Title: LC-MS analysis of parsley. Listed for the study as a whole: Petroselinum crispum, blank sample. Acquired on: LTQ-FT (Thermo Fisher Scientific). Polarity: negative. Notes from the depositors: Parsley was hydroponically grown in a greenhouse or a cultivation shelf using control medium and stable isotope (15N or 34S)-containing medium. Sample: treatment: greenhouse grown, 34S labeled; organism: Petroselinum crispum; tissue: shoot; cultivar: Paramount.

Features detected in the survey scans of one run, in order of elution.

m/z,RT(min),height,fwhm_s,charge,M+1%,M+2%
1484.3898,47.19,8.0e4,13,2,180,-
299.0565,47.19,7.8e4,23,1,17,-
841.4082,47.19,5.1e4,24,1,39,-
565.3237,47.19,5.1e4,13,1,28,-
656.1469,47.19,4.7e4,20,1,30,-
641.1629,47.19,2.9e4,24,-,-,-
1469.3851,47.19,2.1e4,17,2,164,-
442.0317,47.19,1.7e4,17,-,-,-
581.6207,47.23,3.6e4,14,-,-,-
526.2294,47.23,3.3e4,7,-,-,-
650.0409,47.23,3.1e4,13,-,-,-
613.9299,47.23,2.7e4,17,-,-,-
480.4713,47.23,2.3e4,9,-,-,-
736.7104,47.23,2.1e4,11,-,-,-
617.2453,47.23,1.8e4,17,1,32,-
507.2817,47.23,1.7e4,22,1,35,-
1262.3097,47.27,2.4e4,26,1,44,-
519.3181,47.27,2.2e4,15,-,-,-
987.3368,47.27,1.7e4,17,1,47,-
1009.3205,47.30,8.0e4,19,1,51,-
623.2558,47.30,3.7e4,15,1,34,-
581.6326,47.30,2.9e4,9,-,-,-
526.2411,47.30,2.8e4,18,-,-,-
839.1529,47.30,1.8e4,20,1,46,-
1073.3743,47.34,5.7e4,12,1,53,17
621.2403,47.34,4.3e4,12,1,23,-
575.2355,47.34,2.9e4,14,1,27,-
1051.3686,47.34,2.5e4,14,1,47,-
567.3393,47.34,2.5e4,20,1,23,-
767.3713,47.34,2.4e4,25,-,-,-
521.3337,47.34,1.7e4,22,1,30,-
633.1829,47.37,4.3e4,16,1,29,-
1085.3730,47.40,8.0e4,13,1,55,22
623.1619,47.40,5.5e4,45,1,35,-
899.4139,47.40,3.9e4,11,1,53,11
1127.2538,47.40,3.1e4,28,1,54,-
783.3661,47.40,2.9e4,56,1,40,-
547.2801,47.40,2.8e4,13,-,-,-
627.2298,47.40,2.2e4,17,1,33,-
447.0939,47.40,2.1e4,13,-,-,-
698.3683,47.40,1.7e4,13,-,-,-
417.2136,47.43,4.2e4,13,1,26,-
855.3879,47.43,4.0e4,15,1,41,-
835.3613,47.43,3.3e4,13,1,43,-
927.4092,47.43,3.1e4,17,-,-,-
1055.3636,47.43,2.7e4,15,1,51,19
429.2136,47.43,1.8e4,15,-,-,-
371.1716,47.43,1.8e4,28,1,29,-
489.1044,47.46,5.5e4,13,1,24,-
533.0944,47.46,4.6e4,15,1,27,-
801.4130,47.46,3.3e4,13,1,39,-
581.6094,47.46,2.9e4,17,-,-,-
526.2200,47.46,2.7e4,13,-,-,-
650.0318,47.46,2.6e4,21,-,-,-
552.5287,47.46,2.2e4,26,-,-,-
613.9212,47.46,2.1e4,17,-,-,-
480.4631,47.46,1.9e4,9,-,-,-
736.7001,47.46,1.8e4,13,-,-,-
877.4078,47.46,1.8e4,16,1,45,-
811.1945,47.49,3.3e4,17,1,37,-
641.2093,47.49,3.0e4,13,1,28,-
781.1840,47.49,2.8e4,16,1,43,-
869.2366,47.49,2.4e4,11,1,37,-
791.2773,47.49,2.0e4,22,1,45,-
1049.2436,47.52,9.7e4,14,1,47,16
605.1351,47.52,2.7e4,16,-,-,-
1065.3118,47.52,2.5e4,16,1,66,-
581.6267,47.52,1.9e4,16,-,-,-
1129.3634,47.52,1.8e4,14,1,58,-
1141.3644,47.55,9.1e4,12,1,56,25
519.2089,47.55,2.1e4,16,1,27,-
735.2149,47.55,1.8e4,14,1,28,-
1123.3536,47.59,2.4e4,14,1,64,-
1125.2749,47.59,2.4e4,14,1,60,-
413.2185,47.59,2.1e4,26,1,26,-
475.1250,47.59,1.9e4,20,-,-,-
1299.7933,47.63,6.8e4,13,1,45,-
699.3449,47.63,5.3e4,14,1,29,13
1107.3577,47.63,4.9e4,13,1,54,15
974.2173,47.63,3.4e4,13,2,98,-
593.2822,47.63,2.2e4,28,1,33,-
650.0513,47.63,2.2e4,12,-,-,-
581.6349,47.63,1.9e4,6,-,-,-
526.2422,47.63,1.9e4,6,-,-,-
526.2331,47.63,1.8e4,12,-,-,-
606.1410,47.63,1.7e4,14,-,-,-
736.7249,47.63,1.7e4,12,-,-,-
1067.3276,47.66,3.6e4,17,1,58,-
1001.4463,47.66,2.9e4,30,1,41,-
613.9296,47.66,2.3e4,18,-,-,-
661.2516,47.70,3.7e4,19,1,29,-
599.2565,47.70,3.6e4,13,1,24,-
1003.4622,47.70,3.5e4,35,1,42,17
679.3552,47.70,1.8e4,25,-,-,-
801.2622,47.70,1.7e4,17,1,41,-
1137.2973,47.70,1.7e4,15,1,73,-
791.2415,47.73,2.6e4,13,1,44,-
781.3506,47.73,2.3e4,21,1,49,-
327.0350,47.73,1.7e4,26,-,-,-
487.1463,47.77,8.0e4,19,1,22,-
477.1044,47.77,5.7e4,16,1,23,-
623.2560,47.77,3.6e4,12,1,30,-
441.1771,47.77,2.8e4,12,1,25,-
1099.2218,47.77,2.6e4,16,1,72,20
677.2665,47.77,2.1e4,23,1,31,-
613.9058,47.77,1.9e4,20,-,-,-
487.1828,47.77,1.9e4,14,-,-,-
695.1467,47.80,9.5e4,12,1,27,-
591.2664,47.80,8.5e4,14,1,30,-
531.2818,47.84,4.1e4,14,1,25,-
531.1727,47.84,3.3e4,18,1,29,-
569.3549,47.84,2.7e4,16,1,34,-
526.2044,47.84,2.2e4,27,-,-,-
821.2512,47.87,5.1e4,14,1,45,-
575.2717,47.87,3.8e4,17,1,22,-
1041.3104,47.87,3.6e4,12,1,41,-
995.3049,47.87,2.6e4,12,1,41,-
373.1409,47.90,2.5e4,14,-,-,-
898.3632,47.93,8.8e4,12,1,45,15
929.4245,47.93,7.4e4,25,1,44,12
371.1715,47.93,6.6e4,8,-,-,-
881.1791,47.93,1.8e4,12,-,-,-
995.2479,47.97,3.9e4,16,1,49,18
551.2718,47.97,2.3e4,18,1,29,-
1025.2580,48.00,2.7e4,11,1,49,-
661.2714,48.00,2.2e4,23,1,40,-
505.1933,48.00,1.7e4,19,-,-,-
903.2576,48.04,3.9e4,13,1,50,-
853.3723,48.04,3.8e4,19,1,39,-
671.2560,48.04,3.1e4,13,1,29,-
415.1615,48.04,2.9e4,17,-,-,-
417.1772,48.04,2.5e4,19,1,23,-
831.3301,48.04,2.5e4,13,1,54,-
549.1833,48.04,2.4e4,15,1,27,-
979.3102,48.04,2.0e4,16,1,43,-
491.2140,48.08,9.0e4,15,1,24,-
591.3060,48.08,7.3e4,13,1,19,-
445.2084,48.08,5.1e4,13,1,24,-
669.2407,48.08,3.8e4,15,1,31,-
899.3200,48.08,3.8e4,8,1,47,-
785.3456,48.08,2.2e4,15,1,33,-
887.3201,48.08,1.9e4,15,-,-,-
1111.2592,48.08,1.9e4,11,-,-,-
427.1614,48.08,1.9e4,13,-,-,-
679.1522,48.11,5.6e4,11,1,33,-
927.4093,48.11,4.0e4,15,1,36,-
635.1626,48.11,3.7e4,13,1,27,-
883.3823,48.11,2.9e4,11,1,42,-
526.2315,48.11,2.6e4,15,-,-,-
613.9337,48.11,2.1e4,20,-,-,-
473.1667,48.11,1.7e4,18,-,-,-
559.1677,48.14,8.1e4,13,1,25,-
1173.3322,48.14,3.1e4,11,1,46,-
865.6967,48.14,2.2e4,11,2,71,-
935.4354,48.14,1.9e4,8,-,-,-
939.3731,48.14,1.7e4,13,-,-,-
1209.3161,48.14,1.7e4,11,-,-,-
1121.3007,48.18,9.0e4,11,1,61,21
1095.3580,48.18,5.4e4,13,1,49,-
681.3710,48.18,3.7e4,16,1,43,-
519.2092,48.18,3.7e4,16,1,24,-
1329.2982,48.18,3.3e4,9,1,46,-
1190.2710,48.18,2.9e4,9,2,150,-
1123.3527,48.18,2.7e4,13,-,-,-
931.2165,48.18,2.6e4,11,2,60,-
687.2514,48.18,2.4e4,13,-,-,-
442.0169,48.18,2.1e4,40,-,-,-
545.1309,48.22,5.6e4,11,1,26,-
606.1403,48.22,3.7e4,13,-,-,-
480.4553,48.22,3.1e4,11,-,-,-
1063.2957,48.22,2.3e4,11,1,52,-
409.2747,48.22,1.8e4,47,-,-,-
1301.8012,48.27,9.6e4,27,1,19,-
1093.3421,48.27,4.0e4,13,1,57,-
605.1676,48.27,3.4e4,50,1,40,-
1381.2511,48.27,2.7e4,18,-,-,-
356.4668,48.27,2.2e4,38,-,-,-
605.1215,48.27,2.2e4,36,-,-,-
315.7282,48.27,1.7e4,26,-,-,-
526.1951,48.30,2.7e4,10,-,-,-
690.6339,48.30,2.5e4,32,-,-,-
719.1840,48.30,2.0e4,22,-,-,-
480.4286,48.30,1.7e4,29,-,-,-
650.0184,48.36,3.2e4,43,-,-,-
581.6034,48.39,6.3e4,19,-,-,-
613.9121,48.39,5.0e4,40,-,-,-
690.6484,48.39,4.3e4,28,-,-,-
552.5229,48.39,4.1e4,10,-,-,-
605.1331,48.39,4.1e4,43,-,-,-
736.6894,48.39,3.8e4,28,-,-,-
269.0460,48.39,3.3e4,36,1,24,-
1105.0258,48.39,3.1e4,35,-,-,-
356.4706,48.39,2.7e4,26,-,-,-
409.2813,48.39,2.7e4,26,-,-,-
334.8653,48.39,2.4e4,26,-,-,-
381.0512,48.39,2.2e4,26,-,-,-
502.2937,48.39,1.9e4,21,-,-,-
649.1018,48.39,1.9e4,22,-,-,-
315.7310,48.39,1.8e4,24,-,-,-
581.6117,48.43,5.4e4,24,-,-,-
526.2082,48.43,3.8e4,8,-,-,-
581.6172,48.43,3.5e4,27,-,-,-
850.0261,48.43,2.5e4,42,-,-,-
259.8687,48.43,2.4e4,14,-,-,-
1302.2078,48.43,2.2e4,20,-,-,-
649.1089,48.43,2.0e4,20,-,-,-
605.1372,48.47,8.0e4,51,-,-,-
1299.9620,48.47,7.7e4,19,1,37,-
1255.3040,48.47,6.2e4,17,1,61,31
526.2247,48.47,4.7e4,9,-,-,-
736.6989,48.47,3.6e4,26,-,-,-
1381.2684,48.47,3.6e4,25,-,-,-
480.4668,48.47,3.4e4,14,-,-,-
581.5911,48.47,3.2e4,9,-,-,-
442.0305,48.47,2.6e4,24,-,-,-
650.0100,48.47,2.5e4,9,-,-,-
480.4487,48.47,2.5e4,29,-,-,-
613.8999,48.47,2.3e4,17,-,-,-
356.4751,48.47,2.2e4,28,-,-,-
552.5126,48.47,2.2e4,17,-,-,-
409.2872,48.47,2.2e4,21,-,-,-
334.8718,48.47,2.1e4,32,-,-,-
381.0603,48.47,2.1e4,17,-,-,-
920.8601,48.47,1.9e4,40,-,-,-
1004.5695,48.47,1.8e4,40,-,-,-
690.6607,48.51,3.9e4,46,-,-,-
613.9217,48.51,3.7e4,34,-,-,-
526.2029,48.51,2.5e4,14,-,-,-
789.3240,48.51,1.9e4,57,-,-,-
315.7354,48.51,1.7e4,29,-,-,-
526.2156,48.55,6.1e4,40,-,-,-
650.0287,48.55,5.5e4,40,-,-,-
480.4598,48.55,4.3e4,28,-,-,-
552.5293,48.55,4.0e4,27,-,-,-
442.0226,48.55,3.1e4,29,-,-,-
789.3107,48.55,2.3e4,35,-,-,-
974.1794,48.55,2.1e4,14,-,-,-
502.2985,48.55,2.0e4,25,-,-,-
381.0558,48.58,2.1e4,26,-,-,-
679.3557,48.62,2.0e4,15,-,-,-
473.1671,48.62,1.7e4,16,-,-,-
581.6476,48.66,4.4e4,9,-,-,-
526.2546,48.66,4.2e4,13,-,-,-
650.0752,48.66,3.9e4,11,-,-,-
613.9605,48.66,3.5e4,18,-,-,-
581.6373,48.66,2.4e4,12,-,-,-
526.2462,48.66,2.2e4,24,-,-,-
480.4884,48.66,1.9e4,7,-,-,-
613.9507,48.66,1.7e4,16,-,-,-
443.1928,48.71,2.8e4,20,-,-,-
526.2074,48.74,3.7e4,15,-,-,-
1093.3424,48.74,3.3e4,22,1,61,-
635.3315,48.74,1.8e4,13,1,48,-
567.3396,48.74,1.7e4,26,-,-,-
1299.7306,48.77,6.0e4,46,-,-,-
785.3458,48.77,5.4e4,13,1,37,-
649.1097,48.77,2.6e4,12,-,-,-
783.1637,48.77,1.8e4,22,-,-,-
1004.5840,48.77,1.7e4,24,-,-,-
129.8310,48.77,1.7e4,38,-,-,-
526.2344,48.80,4.9e4,22,-,-,-
269.0460,48.80,3.5e4,22,-,-,-
690.6774,48.80,3.4e4,29,-,-,-
552.5440,48.80,3.2e4,20,-,-,-
613.2511,48.80,2.6e4,12,1,29,-
974.6819,48.80,2.4e4,44,-,-,-
605.1241,48.80,2.0e4,13,1,45,-
850.0592,48.80,2.0e4,17,-,-,-
747.1198,48.80,1.8e4,19,-,-,-
789.3405,48.80,1.7e4,27,-,-,-
371.1715,48.80,1.7e4,10,-,-,-
1179.3444,48.84,9.7e4,13,1,53,20
613.9247,48.84,4.3e4,26,-,-,-
523.1830,48.84,4.1e4,15,-,-,-
777.2257,48.84,3.9e4,15,1,42,-
356.4784,48.84,2.3e4,33,-,-,-
381.0645,48.84,2.1e4,24,-,-,-
1019.3421,48.84,2.1e4,17,1,53,-
334.8732,48.84,2.0e4,15,-,-,-
502.3062,48.84,1.9e4,22,-,-,-
581.6261,48.88,5.0e4,31,-,-,-
695.3503,48.88,4.8e4,15,1,33,-
613.9367,48.88,4.1e4,24,-,-,-
480.4753,48.88,3.5e4,39,-,-,-
533.0946,48.88,3.3e4,13,-,-,-
1183.2448,48.88,3.0e4,13,1,55,-
442.0373,48.88,2.2e4,13,-,-,-
409.2925,48.88,1.8e4,85,-,-,-
356.4823,48.88,1.7e4,30,-,-,-
526.2240,48.91,5.1e4,37,-,-,-
650.0365,48.91,4.8e4,23,-,-,-
1141.3651,48.91,3.7e4,11,1,69,-
489.1047,48.91,3.6e4,13,-,-,-
526.2077,48.91,2.9e4,31,-,-,-
491.2140,48.95,8.6e4,18,1,23,-
1209.3548,48.95,3.1e4,11,1,40,-
1381.2765,48.95,2.9e4,15,-,-,-
1213.2561,48.95,2.4e4,14,1,49,-
1171.3757,48.95,2.4e4,11,-,-,-
675.1944,48.95,2.2e4,16,-,-,-
809.2160,48.95,1.9e4,18,1,46,-
1399.3425,48.99,2.2e4,13,1,88,-
635.1467,49.03,5.1e4,52,1,29,-
1067.3285,49.03,1.9e4,17,-,-,-
507.2092,49.06,1.9e4,16,-,-,-
650.1305,49.06,1.7e4,11,-,-,-
371.1716,49.10,5.8e4,17,1,29,-
1141.2706,49.10,4.1e4,15,1,51,-
1305.4695,49.10,3.5e4,19,-,-,-
417.1773,49.10,2.8e4,17,-,-,-
831.3296,49.10,2.5e4,13,1,61,28
581.6415,49.10,2.5e4,11,-,-,-
415.1615,49.14,2.2e4,17,-,-,-
1123.3525,49.17,3.7e4,13,1,57,-
526.2398,49.17,3.5e4,19,-,-,-
443.1927,49.17,3.4e4,15,-,-,-
690.6853,49.17,2.6e4,13,-,-,-
480.4803,49.17,2.5e4,19,-,-,-
1105.3416,49.17,2.3e4,11,1,32,-
679.1333,49.20,6.6e4,20,-,-,-
1135.3529,49.20,4.7e4,17,1,54,21
581.6326,49.20,3.9e4,15,-,-,-
650.0577,49.20,3.3e4,17,-,-,-
489.1982,49.20,3.1e4,33,1,28,-
613.9435,49.20,3.0e4,15,-,-,-
736.7289,49.20,2.3e4,21,-,-,-
552.5497,49.20,2.2e4,15,-,-,-
736.7159,49.20,2.0e4,17,-,-,-
695.1464,49.20,1.8e4,11,-,-,-
411.2029,49.20,1.7e4,13,-,-,-
679.3579,49.24,3.8e4,13,1,29,-
526.2467,49.24,3.4e4,17,-,-,-
551.1990,49.24,2.7e4,28,-,-,-
480.4869,49.24,2.6e4,17,-,-,-
505.1932,49.24,2.5e4,13,-,-,-
552.5589,49.24,2.2e4,13,-,-,-
1185.3519,49.24,2.0e4,11,1,63,-
442.0480,49.24,1.8e4,15,-,-,-
679.1719,49.28,3.3e4,46,-,-,-
1179.3419,49.28,3.0e4,13,1,57,-
545.1880,49.28,3.0e4,13,1,49,-
499.1825,49.28,2.6e4,15,-,-,-
1381.3197,49.28,2.4e4,15,-,-,-
299.0564,49.38,5.4e4,35,1,16,-
633.1832,49.38,1.7e4,20,-,-,-
1359.3779,49.38,1.7e4,48,-,-,-
299.0566,49.42,5.6e4,37,1,15,-
581.5968,49.45,3.3e4,10,-,-,-
650.0178,49.45,3.1e4,10,-,-,-
526.2081,49.45,3.1e4,14,-,-,-
613.9052,49.45,2.5e4,10,-,-,-
736.6846,49.45,2.0e4,8,-,-,-
565.1570,49.49,5.4e4,16,1,32,-
526.2153,49.49,3.8e4,25,-,-,-
1245.3171,49.49,2.3e4,12,1,65,-
567.3392,49.49,2.2e4,18,1,31,-
993.2895,49.49,2.1e4,12,1,43,-
526.1963,49.49,2.1e4,16,-,-,-
442.0195,49.49,1.8e4,14,-,-,-
581.5857,49.49,1.7e4,14,-,-,-
875.3563,49.52,5.1e4,12,1,47,-
493.2294,49.52,5.0e4,14,1,30,-
447.2241,49.52,4.8e4,14,1,22,-
1127.3827,49.52,4.5e4,12,1,50,17
1111.3015,49.52,1.9e4,12,-,-,-
679.1332,49.55,7.4e4,23,-,-,-
1125.3671,49.55,4.2e4,16,1,43,-
581.6054,49.55,4.1e4,27,-,-,-
650.0293,49.55,3.5e4,25,-,-,-
613.9157,49.55,3.4e4,23,-,-,-
480.4593,49.55,2.8e4,27,-,-,-
552.5258,49.55,2.8e4,20,-,-,-
871.3248,49.55,2.8e4,14,1,44,-
179.0715,49.55,2.6e4,19,-,-,-
850.0344,49.55,2.0e4,31,-,-,-
789.3149,49.55,1.8e4,10,-,-,-
427.1251,49.58,5.7e4,19,-,-,-
873.3408,49.58,4.4e4,14,1,52,-
179.0711,49.58,2.7e4,14,-,-,-
690.6501,49.58,2.6e4,16,-,-,-
1105.0283,49.58,1.9e4,16,-,-,-
445.2082,49.62,3.0e4,21,1,22,-
1327.4344,49.62,1.9e4,18,1,67,-
637.1690,49.65,8.1e4,8,-,-,-
1171.3742,49.65,2.7e4,14,1,50,-
919.3461,49.65,2.4e4,11,1,51,-
947.4508,49.65,2.3e4,11,1,35,-
593.1519,49.69,7.8e4,20,1,31,-
575.1416,49.69,5.0e4,18,1,31,-
650.0347,49.69,3.0e4,14,-,-,-
565.3238,49.69,2.8e4,14,1,36,-
613.9222,49.69,2.7e4,14,-,-,-
552.5315,49.69,2.3e4,14,-,-,-
736.7028,49.69,2.0e4,10,-,-,-
1199.4788,49.69,2.0e4,14,1,67,-
679.1336,49.72,4.5e4,14,-,-,-
575.1992,49.72,3.8e4,16,1,24,-
519.3181,49.72,2.8e4,12,-,-,-
989.2222,49.72,2.7e4,16,2,94,-
1329.8042,49.72,2.4e4,14,-,-,-
